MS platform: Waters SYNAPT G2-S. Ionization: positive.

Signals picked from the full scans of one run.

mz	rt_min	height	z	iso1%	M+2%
118.065	0.69	2.3e2	-	-	-
335.341	0.69	1.5e2	-	-	-
799.253	0.71	3.9e2	-	-	-
388.394	0.71	3.5e2	-	-	-
550.631	0.71	3.3e2	-	-	-
355.069	0.71	1.6e2	-	-	-
336.192	0.71	1.3e2	-	-	-
487.509	0.73	2.7e2	-	-	-
346.308	0.73	2.6e2	-	-	-
801.239	0.73	2.5e2	1	57	-
271.167	0.75	2.1e2	-	-	-
138.055	0.75	1.9e2	-	-	-
311.163	0.75	1.5e2	-	-	-
215.125	0.75	1.3e2	-	-	-
122.059	0.76	3.1e2	-	-	-
420.969	0.76	1.5e2	-	-	-
173.078	0.78	1.8e2	-	-	-
399.251	0.80	3.0e2	-	-	-
129.102	0.80	2.3e2	-	-	-
570.597	0.80	1.8e2	-	-	-
693.181	0.81	3.5e2	-	-	-
148.086	0.81	2.2e2	-	-	-
368.427	0.81	2.1e2	-	-	-
297.141	0.81	1.8e2	-	-	-
231.122	0.81	1.7e2	-	-	-
338.965	0.81	1.7e2	-	-	-
792.582	0.81	1.5e2	-	-	-
125.071	0.84	1.8e2	-	-	-
280.096	0.86	3.3e2	-	-	-
165.113	0.86	3.0e2	-	-	-
687.207	0.86	2.4e2	-	-	-
762.206	0.86	1.4e2	-	-	-
715.156	0.88	1.9e2	-	-	-
281.091	0.88	1.3e2	-	-	-
835.234	0.89	3.0e2	-	-	-
612.181	0.89	2.6e2	-	-	-
753.208	0.89	1.4e2	-	-	-
144.102	0.91	3.2e2	-	-	-
241.271	0.91	2.8e2	-	-	-
277.104	0.91	1.8e2	-	-	-
693.173	0.93	4.0e2	-	-	-
261.132	0.93	3.4e2	-	-	-
801.252	0.93	2.2e2	-	-	-
133.086	0.93	1.9e2	-	-	-
283.173	0.93	1.9e2	-	-	-
688.202	0.93	1.8e2	-	-	-
195.122	0.93	1.4e2	-	-	-
752.234	0.95	4.7e2	-	-	-
354.281	0.95	4.1e2	-	-	-
693.186	0.95	2.2e2	-	-	-
327.199	0.95	1.5e2	-	-	-
374.341	0.95	1.4e2	-	-	-
338.969	0.96	1.3e2	-	-	-
659.979	0.98	2.0e2	-	-	-
354.285	1.00	4.4e2	-	-	-
346.311	1.00	2.6e2	-	-	-
551.629	1.00	2.3e2	-	-	-
273.167	1.00	1.9e2	-	-	-
142.034	1.00	1.6e2	-	-	-
174.088	1.00	1.4e2	-	-	-
613.177	1.01	1.8e2	-	-	-
209.171	1.01	1.7e2	-	-	-
836.240	1.01	1.5e2	-	-	-
125.070	1.01	1.4e2	-	-	-
610.185	1.03	4.5e2	-	-	-
116.985	1.03	1.6e2	-	-	-
611.178	1.05	3.6e2	-	-	-
226.177	1.05	2.5e2	-	-	-
663.452	1.05	1.7e2	-	-	-
833.227	1.07	3.9e2	1	85	-
835.238	1.11	3.1e2	-	-	-
536.162	1.11	2.7e2	-	-	-
346.309	1.11	1.8e2	-	-	-
488.508	1.11	1.4e2	-	-	-
389.396	1.11	1.3e2	-	-	-
335.339	1.13	1.9e2	-	-	-
570.452	1.15	1.8e2	-	-	-
753.234	1.15	1.3e2	-	-	-
283.169	1.15	1.3e2	-	-	-
306.306	1.16	3.8e2	-	-	-
143.029	1.16	3.0e2	-	-	-
126.022	1.16	1.9e2	-	-	-
593.439	1.16	1.8e2	-	-	-
355.289	1.16	1.5e2	-	-	-
338.964	1.16	1.4e2	-	-	-
487.508	1.18	4.2e2	-	-	-
693.179	1.20	4.0e2	-	-	-
800.241	1.20	3.5e2	-	-	-
230.247	1.20	2.0e2	-	-	-
181.109	1.20	2.0e2	-	-	-
150.054	1.21	3.9e2	-	-	-
125.071	1.21	2.2e2	-	-	-
551.630	1.21	1.8e2	-	-	-
659.480	1.21	1.7e2	2	58	-
211.116	1.23	2.7e2	-	-	-
297.145	1.25	2.4e2	-	-	-
286.338	1.25	1.4e2	-	-	-
401.214	1.25	1.3e2	-	-	-
761.219	1.27	3.7e2	-	-	-
194.117	1.27	1.6e2	-	-	-
